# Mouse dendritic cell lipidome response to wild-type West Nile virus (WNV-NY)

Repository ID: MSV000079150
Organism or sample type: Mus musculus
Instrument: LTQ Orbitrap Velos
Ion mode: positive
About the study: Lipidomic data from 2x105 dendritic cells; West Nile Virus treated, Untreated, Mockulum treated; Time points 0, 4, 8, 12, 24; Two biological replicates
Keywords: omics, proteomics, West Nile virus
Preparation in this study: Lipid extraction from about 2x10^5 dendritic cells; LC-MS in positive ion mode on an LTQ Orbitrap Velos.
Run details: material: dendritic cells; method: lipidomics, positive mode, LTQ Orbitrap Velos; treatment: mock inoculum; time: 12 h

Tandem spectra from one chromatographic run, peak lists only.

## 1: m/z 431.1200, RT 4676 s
- +++ over 25%: 98.9849	208.9546
- ++ 5 to 25%: 210.9520	361.0307	316.9294
- + up to 5%: 320.9184	375.1750

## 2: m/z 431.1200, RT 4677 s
- +++ over 25%: 320.9191	318.8516	375.2446	237.0363	413.1982
- ++ 5 to 25%: 343.1007	208.9303	414.2850	210.9781	371.1623
- + up to 5%: 174.1945	141.1320	341.1450	403.0009	235.0233	402.0830	329.2407	195.0033

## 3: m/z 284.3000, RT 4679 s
- +++ over 25%: 267.2472	249.2491
- ++ 5 to 25%: 256.2928	158.0903	248.2088	111.1431	247.1713
- + up to 5%: 228.2647	226.0493	116.1215	178.1538	186.1293	170.1854

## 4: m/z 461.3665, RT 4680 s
- +++ over 25%: 289.0252	141.1584	303.1313	155.0660	307.1972	321.2164	443.4058
- ++ 5 to 25%: 149.0741	444.3296	113.0875	401.1996
- + up to 5%: 167.0656	388.8265	419.2229	425.1050	407.0107	195.1526

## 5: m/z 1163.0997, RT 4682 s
- +++ over 25%: 861.8481	889.8936
- ++ 5 to 25%: 917.8447

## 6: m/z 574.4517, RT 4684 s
- +++ over 25%: 128.1521	556.4514	557.5259	447.3501	524.7008
- ++ 5 to 25%: 434.2152	317.3858	123.0479	414.4349	142.1229	549.7061	539.7639	515.6270	473.5142	439.6647	401.3475	376.1179	540.5381	380.4198	462.3464	522.1884	292.9946

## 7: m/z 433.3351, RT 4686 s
- +++ over 25%: 289.1083	275.1006	141.1248	127.0922	377.1322	320.9904	293.1320	307.1770	322.9388	415.3883
- ++ 5 to 25%: 148.9699	416.2162	279.1289	211.0392	318.9826	378.2496	322.0053
- + up to 5%: 335.3496	323.9832	245.1199	416.9915

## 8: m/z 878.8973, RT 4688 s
- +++ over 25%: 507.5203	493.5956	479.4878	535.6108	521.4783	423.4736	465.4937	409.4269	549.6315	381.3581	563.4883
- ++ 5 to 25%: 437.4183	451.5032	605.6249	395.4193	577.6421	861.0280	579.6750	861.9315	709.0416	793.7330	729.4745

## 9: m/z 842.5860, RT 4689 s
- +++ over 25%: 824.0958	825.0111	825.7461	784.8217
- ++ 5 to 25%: 764.5286	787.6064	732.0017	796.1700	712.9415	759.8364	746.7451	562.4250	183.8846	420.3202	533.5404	807.8485	711.7943	386.4677	551.4557	389.4541	561.5833	799.7972

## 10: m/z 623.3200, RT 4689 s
- +++ over 25%: 623.3217
- ++ 5 to 25%: 434.1599	117.0109	435.1629	433.1575	417.1611	361.0999	353.1880
- + up to 5%: 147.1179	511.1970	387.1505	272.2114	245.0003	165.0323	510.1899	377.0943	280.1200	279.1173	216.1478	273.2119	147.0214	331.0855

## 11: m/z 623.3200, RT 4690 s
- +++ over 25%: 417.1461	567.2910
- ++ 5 to 25%: 511.2205	566.3175	510.1841	361.1142	336.2458	434.2356	605.6246	272.3134	337.1283	273.2234
- + up to 5%: 271.2069	435.2333	335.2750	433.1958	280.1170	241.1764	279.0724

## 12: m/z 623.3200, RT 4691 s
- +++ over 25%: 417.1049	567.2910
- ++ 5 to 25%: 511.2140	566.1659	361.0629	510.2422	434.1829	336.2351	272.2417
- + up to 5%: 335.1287	417.7765	433.1740	337.1987	605.4183	273.2683	435.1885	271.2045

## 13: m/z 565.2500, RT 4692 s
- +++ over 25%: 310.3125	299.3080	282.2811	327.3391	309.3286	281.2972
- ++ 5 to 25%: 509.1884	565.2512	271.2076	279.1168	335.1797	453.1267	215.1447	223.0540
- + up to 5%: 95.0864

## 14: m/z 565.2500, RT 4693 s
- +++ over 25%: 309.2815	281.2692	509.2426	327.3696
- ++ 5 to 25%: 282.3439	299.3306	335.1319	310.3044	547.5840	271.2095	453.2621
- + up to 5%: 546.8997	548.5001	279.0423	241.1458

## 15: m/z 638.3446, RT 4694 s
- +++ over 25%: 582.2504	526.1872
- ++ 5 to 25%: 581.2462	393.0894	525.1841	394.0926
- + up to 5%: 337.0256

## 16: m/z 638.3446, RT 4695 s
- +++ over 25%: 582.2490
- ++ 5 to 25%: 581.2510	621.2991
- + up to 5%: 526.1903

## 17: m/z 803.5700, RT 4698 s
- +++ over 25%: 219.0983	220.1307	786.6204	221.1684	785.7461
- ++ 5 to 25%: 730.5372	784.9635	203.1366	616.7616	709.3533
- + up to 5%: 506.3922	546.5504	768.6018	794.3547	205.2239	743.4652	605.1987	204.2156	585.8953	562.2080	734.8772	235.2038

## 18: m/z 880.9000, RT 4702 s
- +++ over 25%: 607.5685	579.6394	551.6155	863.7915	536.6863	537.4866	508.5449	522.6417	509.5971
- ++ 5 to 25%: 535.6418	565.6578	782.1693	663.5397	549.6384	709.2896	844.6995	466.5311	859.9724	599.7131	608.5232	494.6837	481.6910

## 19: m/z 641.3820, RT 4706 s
- +++ over 25%: 624.3394	585.3994	195.0634	623.4909
- ++ 5 to 25%: 606.7151	584.3506	571.5435	581.3107	340.1219	433.3803	435.2571	341.3344	283.2914	377.3507	583.5264
- + up to 5%: 141.0399	556.6805	201.2490	485.1793	588.5753	449.3961	621.9582

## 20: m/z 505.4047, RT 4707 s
- +++ over 25%: 488.3410	487.4494
- ++ 5 to 25%: 445.3561	469.4396	417.1531	355.0428
- + up to 5%: 455.5110	447.3714	431.9178	478.2706	221.2644	489.2061	433.8411	281.2801	283.1259	413.3166	273.2184	444.4393	343.0647	477.4690

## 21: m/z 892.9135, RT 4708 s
- +++ over 25%: 535.6885	479.5002	423.4444	451.4741
- ++ 5 to 25%: 521.5673	409.4171	875.8448	563.7065	874.6533	621.7009	283.3199	674.3967	701.5337	633.6257	593.5967	836.3223	664.3376
- + up to 5%: 549.5901	424.2998	653.7179	637.3088	857.6996

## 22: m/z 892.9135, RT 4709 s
- +++ over 25%: 507.5540	535.6268	423.4649	479.5325	451.4115	395.3560
- ++ 5 to 25%: 563.6018	367.3071	875.7880	521.6322	493.5740	549.5823	508.3843
- + up to 5%: 874.6470	536.7372	381.4703

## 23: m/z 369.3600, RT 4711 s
- +++ over 25%: 243.2318	287.2894	161.0978	259.3001	135.1044	189.1232	215.1387	147.1402	149.1030	203.1535	351.3478	327.0033	257.2873	175.1563	229.1606	205.2507	245.1823	273.2930	219.2521	247.1833
- ++ 5 to 25%: 217.2130	299.3176

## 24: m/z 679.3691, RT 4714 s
- +++ over 25%: 662.7095	661.4869	623.5140
- ++ 5 to 25%: 567.4576	413.3871	483.5075	573.7740	475.3245	638.5419	636.1863	497.7507	291.3420	391.2772	361.2974	607.6830	381.3424	329.3726	380.2859	273.3080	670.2895	455.6632	666.3161

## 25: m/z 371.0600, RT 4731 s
- +++ over 25%: 195.0375
- ++ 5 to 25%: 329.0095	116.9688	310.9988	268.9517	371.0565
- + up to 5%: 353.0463

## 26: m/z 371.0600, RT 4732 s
- +++ over 25%: 328.9926	355.1766	259.1470
- ++ 5 to 25%: 195.0044	353.1208	295.0672	129.0553	241.1649	310.9799	147.0181

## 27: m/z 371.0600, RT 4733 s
- +++ over 25%: 328.9829	259.1383
- ++ 5 to 25%: 355.1652	195.0093	353.0722	295.0724	311.0254	147.1031	129.0115	241.1505
- + up to 5%: 269.0078	161.1194

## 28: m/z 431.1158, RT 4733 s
- +++ over 25%: 98.9849
- ++ 5 to 25%: 208.9545	316.9267	210.9512	361.0303
- + up to 5%: 413.0796	320.9179	343.0169	149.0457

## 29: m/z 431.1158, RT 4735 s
- +++ over 25%: 320.9656	375.2421	318.9720	343.1082
- ++ 5 to 25%: 413.3524	237.0225	321.8547	209.0103
- + up to 5%: 341.2446	412.3915	211.0091	169.1177	387.4124	371.2756	243.1902

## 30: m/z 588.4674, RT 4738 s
- +++ over 25%: 570.4398	571.4897	141.9964	552.4642	514.5004	546.8496
- ++ 5 to 25%: 553.3941	462.4565	381.4404	223.1652	525.6186	304.2273	299.1826	344.3282	442.8102	528.2997	490.5925	496.4717	493.1979	532.4976	308.1910	383.1649

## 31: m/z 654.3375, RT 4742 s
- +++ over 25%: 637.4031
- ++ 5 to 25%: 636.6276	598.3137
- + up to 5%: 638.2670

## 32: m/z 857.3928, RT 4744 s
- +++ over 25%: 839.8915	838.8411	840.9731	728.3772	803.8291	821.9403	786.8577	195.0586	797.7292	820.6995	813.7395	400.9365	601.6445	534.2679	741.9718	829.0388
- ++ 5 to 25%: 656.1265	558.3661	503.5695	826.6353	591.0043	444.5130

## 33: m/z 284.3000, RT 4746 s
- +++ over 25%: 267.2658	249.2474	266.2301
- ++ 5 to 25%: 248.2595	256.2534	247.2784	214.2212
- + up to 5%: 224.2457	268.0325

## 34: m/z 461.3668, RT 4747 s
- +++ over 25%: 289.0541	141.1147	155.0600	303.1040	307.1740	99.1374	321.1748
- ++ 5 to 25%: 443.4982	149.0547	97.1113	425.1705	167.0418
- + up to 5%: 289.7916	444.2300	283.2454	415.3672	387.3005	322.0202	405.4716

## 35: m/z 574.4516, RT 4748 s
- +++ over 25%: 556.4599	557.5857	128.1418	514.5167
- ++ 5 to 25%: 447.3662	515.3253	529.6213	461.4416	291.7761	500.8759	293.1899	169.1113	434.2637	539.2876	346.2006	450.5082	294.0536	481.4971	415.3013	392.2706	166.1075	380.7041

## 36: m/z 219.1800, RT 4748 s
- +++ over 25%: 141.0015
- ++ 5 to 25%: 105.0456	95.0499

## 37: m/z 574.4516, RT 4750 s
- +++ over 25%: 556.4714	514.3876	128.0975	557.6276	447.3843
- ++ 5 to 25%: 387.2182	482.5348	450.3914	263.1749	546.4816	536.4467	368.1492	494.8632	530.3939	402.2203	532.3762	282.3358	292.3051	203.1628	294.1962	310.3156	221.1771

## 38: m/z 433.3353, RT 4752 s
- +++ over 25%: 149.0244	98.9850
- ++ 5 to 25%: 244.9999	377.0945	208.9545	210.9534	147.1184	321.0316
- + up to 5%: 157.9602	175.8267	400.8047	229.0008	169.0703	237.1799	124.9717	318.3171

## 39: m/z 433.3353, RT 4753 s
- +++ over 25%: 289.1009	275.1419	127.0801	141.1358	320.9952	85.1118	377.1426	415.3656	416.2858
- ++ 5 to 25%: 322.9569	293.1401	307.2144	148.9763	99.0420	288.0572	373.0322	211.0060	318.9697	378.0457
- + up to 5%: 367.4367	286.8981	375.1624

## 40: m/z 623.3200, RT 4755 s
- +++ over 25%: 623.3217
- ++ 5 to 25%: 434.1602	117.0109	435.1626	417.1611	433.1586	272.2116	361.0992
- + up to 5%: 147.1181	511.1947	378.0975	165.0329	271.2074	273.2143	148.1214	510.1931	215.0849	331.0889	245.0001	387.1507	353.1886	429.0651

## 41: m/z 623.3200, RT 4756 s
- +++ over 25%: 417.1483	567.2988
- ++ 5 to 25%: 511.2239	566.2866	510.2531	361.1433	337.2710	336.1718	271.2328	434.2299
- + up to 5%: 435.2654	242.1757	272.2470	273.2571	429.2138	335.2240	243.1164

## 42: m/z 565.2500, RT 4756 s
- +++ over 25%: 282.2813	310.3127	299.3082	327.3393	509.1891	565.2541	309.3289	279.1164	271.2075	281.2972	335.1791	453.1260	215.1445
- ++ 5 to 25%: 223.0546	159.0815	97.1021	466.2476	295.8251
- + up to 5%: 413.1325	449.6807	481.9597	278.2861

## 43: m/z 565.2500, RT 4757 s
- +++ over 25%: 509.2160	281.2943
- ++ 5 to 25%: 547.6277	335.2505	271.1959	453.2901	371.2004	279.1734	215.2207	548.5383
- + up to 5%: 510.1487

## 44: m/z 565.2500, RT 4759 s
- +++ over 25%: 509.2028	281.2695	309.3467	547.6389
- ++ 5 to 25%: 335.1397	271.2236	299.3151	327.3196	310.2737	453.2374	279.0941	548.4789
- + up to 5%: 376.9762

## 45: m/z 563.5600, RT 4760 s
- +++ over 25%: 282.2993	545.5132	237.0043	509.5915
- ++ 5 to 25%: 546.6469	507.5219	255.1862	327.2180	251.1944	491.2759	313.2753	293.1571	341.3652	547.5300	269.3258	337.1581	437.2944	399.2824	297.2359
- + up to 5%: 299.0927	455.3994	198.9950

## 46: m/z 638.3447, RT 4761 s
- +++ over 25%: 582.2500
- ++ 5 to 25%: 526.1872	581.2473	525.1832	393.0896	394.0921
- + up to 5%: 337.0264

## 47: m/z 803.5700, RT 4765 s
- +++ over 25%: 786.2948	220.1270	219.1123
- ++ 5 to 25%: 221.1457	730.5353	767.9395	709.1879	671.1136	729.5166	700.7225	787.0687
- + up to 5%: 204.1856	488.8106	746.3508	561.4146	391.3152	236.1033	483.3675	587.4511	264.0373	203.1295	533.3164

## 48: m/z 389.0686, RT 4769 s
- +++ over 25%: 371.1977	372.3438
- ++ 5 to 25%: 370.2913	374.7963	329.3641	345.3066	267.2917	197.1611	373.0773	165.0576	288.2073	256.1097	174.1002	305.0445	319.2802	361.7553
- + up to 5%: 268.2535	281.2308	246.0189	269.0669	330.3211	332.1057

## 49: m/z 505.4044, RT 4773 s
- +++ over 25%: 488.3983	487.7102
- ++ 5 to 25%: 478.3966	235.2318	446.2351	470.2320	417.2334	353.1916	419.2909	378.8422	489.4126	281.0514	431.4461	497.1110	421.4445	411.3253	462.3744	463.5048	219.2467	211.1172
- + up to 5%: 434.0537	179.1918

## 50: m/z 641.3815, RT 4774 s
- +++ over 25%: 195.0709	624.4802	623.7499	267.2355
- ++ 5 to 25%: 585.3336	622.9210	599.2752	283.3183	493.2317	595.1477	327.3456	367.0811	441.3136	340.0546	553.4138	565.4020	537.5486	510.3926	600.6716	415.2634	249.1501	606.6350

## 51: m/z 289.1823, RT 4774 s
- +++ over 25%: 172.9728	174.9156
- ++ 5 to 25%: 229.0352	224.9671	144.9411	106.0867	125.0010	173.9743	121.0288	116.9100	98.9850	162.9733	175.9334	190.9845	174.9701	160.9760	194.9730	161.9923	109.9117	173.8113

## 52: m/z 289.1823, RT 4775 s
- +++ over 25%: 271.2658	229.0872
- ++ 5 to 25%: 230.0676	231.2499	228.2762	261.1897	219.2013	106.0780	286.1104	233.1997	201.1364	225.2656	243.3006	272.2955	185.2149	247.2812	244.2331	163.1104
- + up to 5%: 257.3165	170.1680	161.0838	261.9231

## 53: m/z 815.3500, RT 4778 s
- +++ over 25%: 184.1274	195.0740	797.0167	797.8773
- ++ 5 to 25%: 674.7030	245.0244	379.1921	798.5027	722.1858	523.1753	726.8278	685.3193	556.2425	755.9901	648.6863	786.9983	574.0784	701.2820	799.3792
- + up to 5%: 645.8617	491.4320	779.8375

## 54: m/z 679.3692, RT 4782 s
- +++ over 25%: 662.5309	661.6542
- ++ 5 to 25%: 605.4197	645.7545	426.4548	399.4084	601.5049	429.2720	535.7272	357.4367	595.7438	525.5460	631.5181	371.3550	409.4878	258.2800	597.2269	623.6332	482.5302	651.6824	533.5150	484.5508

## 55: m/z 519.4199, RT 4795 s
- +++ over 25%: 501.3566	503.1143	502.3429	459.5008
- ++ 5 to 25%: 311.3207	241.1791	461.2523	207.1758	491.9932	367.3488	432.0129	377.4425	218.9675	309.3590	303.2934	293.3294	435.4525	111.0893	510.8809	475.2794	477.3029	292.2659

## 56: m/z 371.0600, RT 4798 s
- +++ over 25%: 195.0377
- ++ 5 to 25%: 329.0099	116.9690	310.9993	268.9520	371.0573
- + up to 5%: 353.0468	159.0163

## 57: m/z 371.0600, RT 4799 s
- +++ over 25%: 328.9814	355.1526	259.0934
- ++ 5 to 25%: 195.0038	353.0254	294.9897	147.0568	310.9851	128.9828	241.1169
- + up to 5%: 269.0085

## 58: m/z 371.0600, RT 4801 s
- +++ over 25%: 329.0132	259.1458
- ++ 5 to 25%: 194.9986	355.1155	353.0756	128.9918	311.0600	294.9810	147.0281	241.1147
- + up to 5%: 203.0852	268.9036

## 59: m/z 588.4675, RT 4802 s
- +++ over 25%: 571.4272	570.4822	142.1011	527.3250
- ++ 5 to 25%: 528.3750	553.5292	489.5182	416.2870	551.1943	313.1896	441.3558	476.7940	370.1842	311.1917	368.4226	264.2151	367.3525	403.3619	351.1853	193.8848	502.0977	410.4380

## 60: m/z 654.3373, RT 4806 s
- +++ over 25%: 637.3796
- ++ 5 to 25%: 636.6497	598.3771
- + up to 5%: 635.7030

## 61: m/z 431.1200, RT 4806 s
- +++ over 25%: 98.9849	208.9546
- ++ 5 to 25%: 210.9515	316.9268	361.0301	413.0800	320.9238

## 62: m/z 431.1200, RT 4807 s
- +++ over 25%: 237.0222	320.9649	375.1570	318.9521
- ++ 5 to 25%: 413.2679	412.4516	371.3179	343.1516	305.3614	385.2220	320.0520	361.2090	373.2813	249.1810	273.1869	210.9680
- + up to 5%: 340.9124	245.2742	174.1887	321.9344	215.1270	109.0720

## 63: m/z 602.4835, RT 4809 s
- +++ over 25%: 584.5825	585.5160	476.3354	555.3923	525.2826	547.2999	219.1524	452.7622	567.5817
- ++ 5 to 25%: 414.3614	255.2578	505.6935	569.4768	566.8315	184.0914	586.3285	466.2083	231.9654	376.4391	283.2323	520.6866	163.8231
